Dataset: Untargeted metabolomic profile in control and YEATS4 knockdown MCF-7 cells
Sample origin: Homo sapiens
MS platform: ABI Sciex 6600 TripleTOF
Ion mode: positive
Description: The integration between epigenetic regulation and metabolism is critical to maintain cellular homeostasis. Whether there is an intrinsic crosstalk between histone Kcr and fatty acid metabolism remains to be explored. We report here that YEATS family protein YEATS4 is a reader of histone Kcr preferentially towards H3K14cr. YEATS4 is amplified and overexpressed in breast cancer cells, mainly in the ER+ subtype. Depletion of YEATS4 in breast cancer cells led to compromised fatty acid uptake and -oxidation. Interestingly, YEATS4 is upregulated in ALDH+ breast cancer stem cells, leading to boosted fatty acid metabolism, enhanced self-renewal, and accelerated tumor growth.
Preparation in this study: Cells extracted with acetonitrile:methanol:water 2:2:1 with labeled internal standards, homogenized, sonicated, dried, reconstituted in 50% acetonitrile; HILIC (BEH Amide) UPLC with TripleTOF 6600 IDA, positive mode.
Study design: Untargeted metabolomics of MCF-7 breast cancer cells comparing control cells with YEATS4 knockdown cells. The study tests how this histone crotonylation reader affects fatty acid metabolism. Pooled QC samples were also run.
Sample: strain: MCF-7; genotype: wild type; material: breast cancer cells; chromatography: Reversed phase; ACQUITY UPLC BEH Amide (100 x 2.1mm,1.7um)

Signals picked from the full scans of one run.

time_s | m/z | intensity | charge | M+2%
36 | 105.073 | 8.7e4 | 1 | -
36 | 405.226 | 6.3e4 | - | -
36 | 267.132 | 5.6e4 | 1 | -
36 | 272.268 | 5.5e4 | - | -
36 | 228.204 | 4.4e4 | - | -
36 | 281.113 | 2.9e4 | - | -
36 | 369.182 | 2.8e4 | 1 | -
36 | 180.108 | 2.2e4 | - | -
36 | 555.374 | 1.8e4 | - | -
36 | 121.069 | 1.7e4 | - | -
36 | 468.407 | 1.5e4 | - | -
36 | 409.177 | 1.4e4 | 1 | -
36 | 867.555 | 1.1e5 | 1 | 23
36 | 884.582 | 1.1e5 | 1 | 22
36 | 532.312 | 7.3e4 | - | -
36 | 889.538 | 3.3e4 | 1 | 24
36 | 521.390 | 2.6e4 | - | -
36 | 924.575 | 1.5e4 | 1 | -
36 | 111.095 | 1.5e4 | - | -
37 | 547.423 | 2.3e4 | - | -
38 | 385.290 | 1.3e6 | 1 | -
38 | 821.568 | 6.8e4 | 1 | 18
38 | 164.080 | 4.3e4 | - | -
38 | 843.552 | 3.2e4 | 1 | 23
38 | 363.303 | 3.1e4 | 1 | -
38 | 389.319 | 1.9e4 | 1 | -
38 | 365.318 | 1.7e4 | 1 | -
38 | 512.434 | 1.5e4 | - | -
38 | 339.303 | 6.4e5 | 1 | -
38 | 590.450 | 7.8e4 | 1 | 7
38 | 387.304 | 7.1e4 | 1 | -
38 | 838.594 | 6.2e4 | 1 | 20
38 | 361.288 | 4.1e4 | 1 | -
38 | 849.543 | 3.8e4 | 1 | 29
38 | 793.536 | 2.7e4 | 1 | -
38 | 810.561 | 2.6e4 | 1 | -
38 | 803.555 | 2.6e4 | 1 | 23
38 | 570.479 | 1.6e4 | - | -
38 | 359.271 | 1.5e4 | 1 | -
38 | 819.551 | 1.4e4 | 1 | -
39 | 311.271 | 2.9e5 | 1 | -
39 | 337.287 | 9.7e4 | 1 | -
39 | 313.285 | 5.1e4 | - | -
39 | 325.286 | 2.4e4 | 1 | -
39 | 335.271 | 1.9e4 | 1 | -
39 | 556.464 | 1.5e4 | - | -
40 | 316.334 | 3.5e5 | 1 | 2
40 | 202.094 | 6.6e4 | - | -
40 | 80.051 | 4.7e4 | - | -
40 | 634.478 | 4.7e4 | 1 | -
40 | 219.120 | 2.8e4 | - | -
40 | 285.252 | 1.8e4 | - | -
40 | 330.313 | 2.3e4 | - | -
40 | 558.461 | 1.8e4 | 1 | -
41 | 288.302 | 4.3e6 | 1 | 1
41 | 74.061 | 2.0e4 | - | -
41 | 362.283 | 1.4e4 | - | -
42 | 678.509 | 3.6e4 | 1 | 15
42 | 130.069 | 1.4e4 | 1 | -
42 | 149.028 | 3.3e4 | 1 | -
42 | 433.347 | 2.6e4 | 1 | -
43 | 722.534 | 2.3e4 | 1 | 10
43 | 312.265 | 1.8e4 | - | -
44 | 355.078 | 1.9e5 | 1 | -
44 | 196.104 | 3.2e4 | - | -
44 | 649.546 | 2.2e4 | 1 | -
44 | 625.545 | 1.8e4 | 1 | -
44 | 623.529 | 1.7e4 | 1 | -
44 | 179.077 | 1.6e4 | - | -
44 | 577.543 | 4.1e5 | 1 | -
44 | 575.528 | 2.4e5 | 1 | -
44 | 603.560 | 2.0e5 | 1 | -
44 | 601.543 | 2.7e4 | 1 | -
44 | 573.511 | 1.5e4 | - | -
45 | 549.511 | 1.1e5 | 1 | 14
45 | 547.495 | 4.7e4 | 1 | -
45 | 521.479 | 4.4e4 | - | -
45 | 344.274 | 3.4e4 | - | -
45 | 523.491 | 1.7e4 | - | -
45 | 372.308 | 1.7e4 | - | -
46 | 114.095 | 8.1e4 | - | -
47 | 385.290 | 3.2e4 | 1 | -
47 | 175.092 | 1.8e4 | - | -
48 | 288.302 | 4.4e5 | 1 | -
48 | 884.653 | 3.3e4 | 1 | -
48 | 302.317 | 2.3e4 | - | -
48 | 274.286 | 2.3e7 | 1 | -
48 | 782.601 | 4.6e5 | 1 | -
48 | 806.604 | 3.6e5 | 1 | -
48 | 318.313 | 3.0e5 | 1 | -
48 | 809.624 | 2.1e5 | 1 | 17
48 | 834.634 | 1.5e5 | 1 | -
48 | 804.589 | 1.1e5 | 1 | -
48 | 833.626 | 7.7e4 | - | -
48 | 766.570 | 5.5e4 | 1 | -
48 | 764.553 | 3.6e4 | 1 | -
48 | 794.603 | 3.2e4 | 1 | -
48 | 860.652 | 2.9e4 | 1 | -
48 | 792.586 | 2.8e4 | 1 | -
48 | 830.601 | 2.4e4 | - | -
48 | 790.569 | 2.3e4 | 1 | -
48 | 277.292 | 2.2e4 | - | -
48 | 796.616 | 1.8e4 | 1 | -
48 | 854.606 | 1.5e4 | 1 | -
49 | 780.587 | 4.5e5 | 1 | -
49 | 786.634 | 3.0e5 | 1 | 12
49 | 784.617 | 2.3e5 | 1 | -
49 | 778.572 | 1.1e5 | 1 | -
49 | 738.537 | 3.9e4 | 1 | -
49 | 768.583 | 2.8e4 | 1 | -
49 | 290.280 | 2.5e4 | 1 | -
49 | 736.521 | 1.9e4 | 1 | -
49 | 740.551 | 1.7e4 | 1 | -
49 | 260.269 | 1.4e4 | 1 | -
50 | 754.569 | 7.9e4 | 1 | -
50 | 772.616 | 5.1e4 | 1 | -
50 | 752.553 | 2.6e4 | 1 | -
50 | 770.599 | 1.8e4 | 1 | -
50 | 758.604 | 1.0e6 | 1 | 26
50 | 756.585 | 9.9e4 | 1 | -
50 | 246.251 | 5.6e4 | 1 | -
53 | 123.059 | 1.3e6 | 1 | -
53 | 80.051 | 4.1e4 | - | -
65 | 288.300 | 1.7e4 | 1 | -
67 | 274.286 | 1.5e6 | 1 | 1
70 | 318.313 | 1.9e4 | 1 | 4
72 | 130.090 | 3.8e4 | 1 | -
72 | 70.066 | 1.5e4 | 1 | -
86 | 136.066 | 4.4e4 | 1 | -
87 | 298.109 | 2.8e5 | 1 | 4
89 | 832.621 | 6.5e4 | 1 | -
89 | 862.667 | 2.5e4 | 1 | -
92 | 808.620 | 2.4e5 | 1 | 19
94 | 806.605 | 1.8e5 | 1 | -
94 | 834.637 | 7.1e4 | 1 | -
94 | 804.588 | 5.1e4 | 1 | -
94 | 153.071 | 1.7e4 | 1 | -
94 | 794.601 | 1.4e4 | 1 | -
94 | 836.650 | 2.7e4 | - | -
97 | 780.588 | 3.0e5 | 1 | -
97 | 766.570 | 3.8e4 | - | -
98 | 782.604 | 3.0e5 | 1 | -
98 | 764.555 | 2.7e4 | - | -
99 | 768.584 | 1.8e4 | 1 | -
99 | 767.574 | 1.7e4 | - | -
99 | 778.572 | 6.9e4 | 1 | -
100 | 786.636 | 2.6e5 | 1 | 10
101 | 784.619 | 1.9e5 | 1 | -
101 | 739.541 | 1.4e4 | - | -
102 | 150.059 | 2.4e4 | 1 | -
102 | 168.071 | 1.4e4 | - | -
103 | 754.570 | 9.9e4 | 1 | -
103 | 772.618 | 5.2e4 | 1 | 30
103 | 738.537 | 3.1e4 | - | -
103 | 770.601 | 1.5e4 | 1 | -
103 | 740.551 | 1.5e4 | 1 | -
104 | 752.552 | 3.8e4 | 1 | -
105 | 758.603 | 2.0e6 | 1 | 30
105 | 756.586 | 2.2e5 | 1 | -
106 | 746.601 | 1.5e5 | 1 | 11
106 | 744.587 | 1.4e5 | 1 | -
108 | 732.587 | 3.0e6 | 1 | 8
109 | 730.572 | 2.0e6 | 1 | -
110 | 718.569 | 2.9e5 | 1 | 20
110 | 728.552 | 2.4e4 | 1 | -
111 | 716.552 | 4.1e4 | 1 | -
112 | 704.553 | 2.4e6 | 1 | 18
113 | 702.536 | 6.3e4 | 1 | -
113 | 726.535 | 3.6e4 | 1 | -
115 | 692.551 | 9.1e4 | 1 | 11
115 | 690.535 | 3.1e4 | 1 | -
115 | 688.519 | 2.6e4 | 1 | -
115 | 304.312 | 1.6e4 | 1 | -
116 | 678.537 | 6.7e5 | 1 | 7
116 | 676.519 | 7.0e4 | 1 | -
116 | 700.518 | 1.5e4 | 1 | -
119 | 650.502 | 1.5e4 | 1 | 9
122 | 226.189 | 4.1e4 | 1 | -
122 | 884.654 | 2.5e4 | 1 | 26
124 | 832.622 | 1.3e5 | 1 | -
124 | 808.622 | 4.1e5 | 1 | 16
124 | 862.669 | 5.2e4 | 1 | 20
124 | 830.605 | 2.3e4 | 1 | -
124 | 860.653 | 1.5e4 | 1 | -
125 | 806.606 | 3.2e5 | 1 | -
125 | 804.591 | 9.4e4 | 1 | -
125 | 167.098 | 2.0e4 | - | -
126 | 782.604 | 5.2e5 | 1 | -
126 | 834.639 | 1.2e5 | 1 | -
126 | 836.652 | 4.7e4 | 1 | 15
126 | 794.603 | 1.8e4 | 1 | -
126 | 780.588 | 4.7e5 | 1 | -
126 | 778.572 | 1.1e5 | 1 | -
126 | 792.586 | 1.4e4 | 1 | -
127 | 786.635 | 4.4e5 | 1 | 10
127 | 768.584 | 2.7e4 | 1 | -
127 | 790.572 | 2.4e4 | 1 | -
127 | 784.620 | 2.9e5 | 1 | -
127 | 754.570 | 1.2e5 | 1 | -
127 | 772.618 | 7.4e4 | 1 | 28
127 | 766.571 | 6.0e4 | 1 | -
127 | 770.601 | 1.6e4 | 1 | -
128 | 758.603 | 2.3e6 | 1 | -
128 | 764.555 | 3.6e4 | 1 | -
129 | 756.587 | 2.5e5 | 1 | -
129 | 746.601 | 1.6e5 | 1 | -
129 | 744.586 | 1.4e5 | 1 | -
129 | 738.539 | 3.9e4 | 1 | -
129 | 740.554 | 1.9e4 | 1 | -
130 | 732.587 | 3.4e6 | 1 | 8
130 | 730.572 | 2.2e6 | 1 | -
130 | 752.553 | 4.5e4 | 1 | -
131 | 718.570 | 2.9e5 | 1 | 20
131 | 230.256 | 1.3e5 | 1 | 2
131 | 728.553 | 2.3e4 | 1 | -
131 | 716.550 | 4.7e4 | 1 | -
132 | 704.554 | 2.5e6 | 1 | 22
132 | 726.536 | 5.8e4 | 1 | -
132 | 702.537 | 5.7e4 | 1 | -
133 | 692.553 | 8.2e4 | 1 | 9
133 | 714.537 | 1.5e4 | 1 | -
133 | 690.536 | 2.9e4 | 1 | -
134 | 678.537 | 6.9e5 | 1 | 7
134 | 676.519 | 6.9e4 | 1 | -
134 | 688.520 | 4.4e4 | 1 | -
134 | 700.518 | 2.8e4 | 1 | -
136 | 252.120 | 2.7e4 | 1 | -
136 | 339.303 | 1.7e4 | 1 | 4
138 | 230.257 | 1.6e5 | 1 | 1
142 | 331.218 | 7.3e4 | 1 | 4
142 | 428.390 | 4.5e4 | 1 | 4
144 | 426.376 | 3.1e5 | 1 | -
145 | 414.375 | 1.5e4 | 1 | 5
146 | 424.360 | 1.5e4 | 1 | -
147 | 400.360 | 3.0e5 | 1 | 2
147 | 263.095 | 1.7e4 | 1 | -
148 | 398.344 | 1.7e5 | 1 | -
151 | 136.066 | 2.1e6 | 1 | -
151 | 119.039 | 6.8e4 | 1 | -
151 | 428.390 | 3.0e4 | 1 | -
151 | 436.372 | 2.1e4 | 1 | 9
152 | 426.375 | 2.2e5 | 1 | -
152 | 372.326 | 1.3e5 | 1 | 4
153 | 434.358 | 9.0e4 | 1 | -
154 | 703.606 | 1.4e5 | 1 | -
154 | 331.218 | 1.1e5 | 1 | 5
154 | 370.309 | 3.4e4 | 1 | -
154 | 508.396 | 2.3e4 | 1 | -
154 | 400.358 | 2.5e5 | 1 | 3
154 | 701.591 | 1.2e5 | 1 | -
154 | 113.038 | 7.0e4 | 1 | -
155 | 408.340 | 6.9e4 | 1 | 3
155 | 675.573 | 6.5e4 | 1 | -
156 | 398.343 | 1.7e5 | 1 | -
156 | 480.365 | 3.5e4 | 1 | 5
156 | 705.616 | 1.9e4 | 1 | -
158 | 436.373 | 2.7e4 | 1 | 3
158 | 137.051 | 1.4e6 | 1 | -
158 | 372.326 | 1.1e5 | 1 | 4
158 | 110.038 | 1.4e4 | - | -
159 | 344.293 | 2.8e4 | 1 | -
159 | 250.114 | 1.4e4 | 1 | -
159 | 435.359 | 1.4e4 | - | -
160 | 114.070 | 6.0e5 | 1 | -
160 | 159.032 | 2.5e4 | - | -
160 | 370.308 | 2.4e4 | - | -
160 | 404.158 | 4.3e4 | 1 | 5
160 | 701.588 | 2.6e4 | 1 | -
160 | 704.607 | 1.6e4 | - | -
161 | 268.115 | 5.2e6 | 1 | 1
161 | 408.339 | 3.4e4 | - | -
162 | 675.574 | 2.6e4 | 1 | -
163 | 267.118 | 1.7e4 | - | -
164 | 372.093 | 4.0e4 | 1 | 8
164 | 550.408 | 3.5e4 | 1 | -
165 | 466.348 | 2.5e4 | 1 | -
165 | 495.347 | 1.8e4 | - | -
166 | 524.393 | 2.5e5 | 1 | 4
167 | 522.379 | 3.7e5 | 1 | -
167 | 480.328 | 2.4e4 | - | -
168 | 144.086 | 2.7e4 | - | -
168 | 510.376 | 2.8e4 | 1 | 5
168 | 158.123 | 2.4e4 | 1 | -
168 | 468.327 | 2.2e4 | - | -
168 | 204.130 | 1.5e4 | - | -
169 | 146.122 | 4.7e4 | - | -
169 | 550.409 | 3.5e4 | 1 | -
169 | 508.359 | 1.4e4 | 1 | -
170 | 496.362 | 9.1e5 | 1 | 3
170 | 277.129 | 1.4e4 | 1 | -
171 | 524.393 | 1.9e5 | 1 | 5
172 | 494.344 | 1.3e5 | 1 | -
172 | 522.378 | 3.2e5 | 1 | -
173 | 482.344 | 4.0e4 | 1 | 5
177 | 110.069 | 3.2e5 | - | -
177 | 185.105 | 1.0e5 | 1 | -
177 | 126.026 | 1.4e4 | - | -
178 | 468.329 | 1.5e5 | 1 | 3
178 | 268.114 | 1.2e5 | 1 | 1
178 | 480.330 | 1.2e5 | 1 | -
178 | 354.160 | 4.7e4 | 1 | 3
179 | 136.066 | 3.6e4 | - | -
180 | 454.312 | 7.0e4 | 1 | 3
182 | 452.297 | 2.3e4 | 1 | -
183 | 288.228 | 5.5e4 | 1 | 2
203 | 260.196 | 4.2e5 | 1 | 1
204 | 137.050 | 1.3e5 | 1 | -
204 | 291.082 | 6.2e4 | 1 | 1
204 | 269.098 | 2.9e4 | 1 | 2
205 | 124.043 | 1.3e5 | 1 | -
205 | 307.056 | 4.4e4 | 1 | 8
211 | 152.062 | 2.6e5 | 1 | -
211 | 174.045 | 5.6e4 | 1 | -
211 | 256.975 | 3.1e4 | 1 | -
211 | 207.121 | 2.4e4 | - | -
217 | 271.086 | 4.3e4 | 1 | 4
217 | 265.115 | 1.6e4 | - | -
217 | 272.196 | 1.4e4 | 1 | -
217 | 128.990 | 1.7e4 | - | -
217 | 170.018 | 1.6e4 | 1 | -
221 | 200.056 | 4.2e5 | 1 | 30
221 | 154.047 | 3.7e5 | 1 | 28
221 | 118.069 | 2.2e4 | - | -
221 | 304.223 | 1.6e4 | - | -
223 | 246.180 | 2.4e6 | 1 | 1
223 | 266.149 | 4.0e4 | 1 | -
223 | 187.103 | 3.5e4 | 1 | -
226 | 112.054 | 5.8e4 | 1 | -
226 | 487.200 | 5.8e4 | 1 | 4
226 | 244.102 | 3.9e4 | 1 | -
227 | 173.135 | 2.9e4 | 1 | -
232 | 244.164 | 3.5e4 | - | -
235 | 572.159 | 1.5e4 | - | -
236 | 120.084 | 2.0e6 | 1 | -
236 | 166.092 | 8.9e5 | 1 | 1
236 | 188.077 | 6.5e5 | 1 | 1
236 | 103.057 | 1.7e5 | 1 | -
236 | 205.104 | 1.5e5 | 1 | -
236 | 369.126 | 1.1e5 | 1 | 3
236 | 146.064 | 4.7e4 | 1 | -
236 | 408.138 | 3.7e4 | 1 | -
236 | 264.064 | 3.6e4 | 1 | -
236 | 149.064 | 3.5e4 | 1 | -
236 | 204.040 | 2.9e4 | - | -
236 | 159.096 | 2.9e4 | 1 | -
236 | 118.068 | 2.4e4 | - | -
236 | 131.053 | 2.4e4 | - | -
236 | 77.040 | 1.6e4 | 1 | -
237 | 144.085 | 2.0e4 | - | -
237 | 132.084 | 1.4e4 | - | -
237 | 463.320 | 9.1e4 | 1 | 6
237 | 231.457 | 1.5e4 | - | -
238 | 232.163 | 5.8e6 | 1 | 1
238 | 173.086 | 9.0e4 | 1 | -
238 | 254.144 | 1.4e4 | 1 | -
239 | 256.974 | 2.2e4 | 1 | -
241 | 170.019 | 1.5e4 | - | -
242 | 335.140 | 2.3e4 | 1 | -
243 | 132.107 | 5.4e5 | 1 | -
243 | 86.099 | 4.0e5 | 1 | -
243 | 301.155 | 1.7e5 | 1 | 2
243 | 230.079 | 7.5e4 | 1 | -
243 | 135.125 | 2.5e4 | - | -
243 | 211.082 | 2.5e4 | 1 | -
243 | 470.205 | 2.3e4 | 1 | -
243 | 89.117 | 1.8e4 | 1 | -
243 | 235.605 | 1.6e4 | - | -
244 | 306.095 | 4.2e5 | 1 | 1
244 | 322.069 | 2.6e5 | 1 | 5
244 | 152.062 | 1.1e5 | 1 | -
244 | 244.089 | 6.4e4 | 1 | -
244 | 284.110 | 6.2e4 | - | -
244 | 589.197 | 1.4e4 | 1 | -
244 | 304.174 | 1.4e4 | - | -
248 | 546.355 | 3.5e4 | 1 | 6
248 | 158.123 | 3.0e4 | - | -
251 | 223.116 | 2.3e4 | 1 | -
252 | 256.974 | 2.6e4 | - | -
254 | 243.192 | 1.7e4 | - | -
254 | 86.099 | 3.8e5 | 1 | -
254 | 132.106 | 2.8e5 | 1 | 1
254 | 301.156 | 1.6e5 | 1 | 1
254 | 230.078 | 7.1e4 | 1 | -
254 | 470.204 | 2.2e4 | 1 | 5
254 | 211.083 | 1.8e4 | 1 | -
255 | 221.194 | 1.7e5 | 1 | -
256 | 104.110 | 1.7e6 | 1 | -
256 | 118.090 | 2.6e5 | 1 | -
256 | 220.127 | 2.9e5 | - | -
256 | 242.109 | 3.3e4 | - | -
256 | 258.074 | 2.1e4 | - | -
256 | 202.115 | 1.8e4 | 1 | -
259 | 212.082 | 4.0e4 | 1 | -
259 | 328.051 | 1.4e4 | 1 | -
260 | 218.148 | 4.8e6 | 1 | 1
260 | 159.071 | 8.9e4 | 1 | -
260 | 321.251 | 3.0e4 | 1 | -
260 | 316.118 | 1.7e4 | 1 | -
261 | 435.288 | 3.1e4 | - | -
261 | 85.030 | 2.0e4 | - | -
